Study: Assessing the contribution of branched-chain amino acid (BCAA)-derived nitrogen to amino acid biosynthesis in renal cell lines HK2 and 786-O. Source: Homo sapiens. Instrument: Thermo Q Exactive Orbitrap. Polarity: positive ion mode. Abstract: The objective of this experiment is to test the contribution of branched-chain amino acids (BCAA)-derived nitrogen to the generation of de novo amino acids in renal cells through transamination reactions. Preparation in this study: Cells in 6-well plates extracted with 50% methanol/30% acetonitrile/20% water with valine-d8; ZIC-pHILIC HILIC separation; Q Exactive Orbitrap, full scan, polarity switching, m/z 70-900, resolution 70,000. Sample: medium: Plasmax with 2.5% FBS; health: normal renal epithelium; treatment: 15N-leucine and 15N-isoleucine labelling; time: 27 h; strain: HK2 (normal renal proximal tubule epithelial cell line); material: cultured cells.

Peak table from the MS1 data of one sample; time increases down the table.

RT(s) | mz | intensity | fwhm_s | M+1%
485 | 350.325 | 1.9e5 | 109 | -
485 | 109.101 | 1.2e5 | 72 | -
485 | 88.050 | 1.1e5 | 48 | -
485 | 173.020 | 1.0e5 | 19 | -
486 | 175.107 | 1.0e6 | 22 | 8
486 | 405.198 | 2.6e5 | 112 | -
486 | 165.113 | 1.6e5 | 78 | -
488 | 98.984 | 6.8e5 | 14 | -
488 | 276.195 | 6.3e5 | 124 | -
488 | 291.020 | 1.7e5 | 17 | -
489 | 84.044 | 1.0e6 | 6 | -
489 | 248.060 | 1.4e5 | 17 | -
489 | 556.439 | 1.2e5 | 95 | -
489 | 158.173 | 9.0e4 | 104 | -
490 | 197.089 | 1.9e5 | 21 | -
492 | 279.158 | 4.6e5 | 120 | -
492 | 189.073 | 9.2e4 | 61 | -
493 | 81.044 | 2.2e5 | 128 | -
493 | 162.106 | 1.7e5 | 14 | -
495 | 309.202 | 3.6e5 | 51 | -
495 | 350.986 | 1.1e5 | 41 | -
497 | 152.128 | 9.3e4 | 51 | -
498 | 371.112 | 1.3e5 | 20 | -
498 | 220.169 | 1.2e5 | 89 | -
498 | 316.187 | 1.1e5 | 67 | -
499 | 200.172 | 5.3e5 | 136 | -
499 | 127.086 | 1.7e5 | 110 | -
499 | 338.265 | 1.2e5 | 61 | -
501 | 128.953 | 1.2e6 | 27 | -
501 | 348.989 | 1.2e5 | 47 | -
501 | 144.927 | 9.5e4 | 50 | -
502 | 88.075 | 6.6e5 | 91 | -
502 | 310.234 | 3.3e5 | 103 | -
502 | 256.164 | 2.2e5 | 119 | -
502 | 117.065 | 9.4e4 | 32 | -
503 | 275.257 | 1.3e5 | 112 | -
504 | 98.984 | 6.4e5 | 6 | -
504 | 344.090 | 2.4e5 | 18 | -
504 | 234.133 | 1.7e5 | 114 | -
504 | 187.998 | 1.2e5 | 64 | -
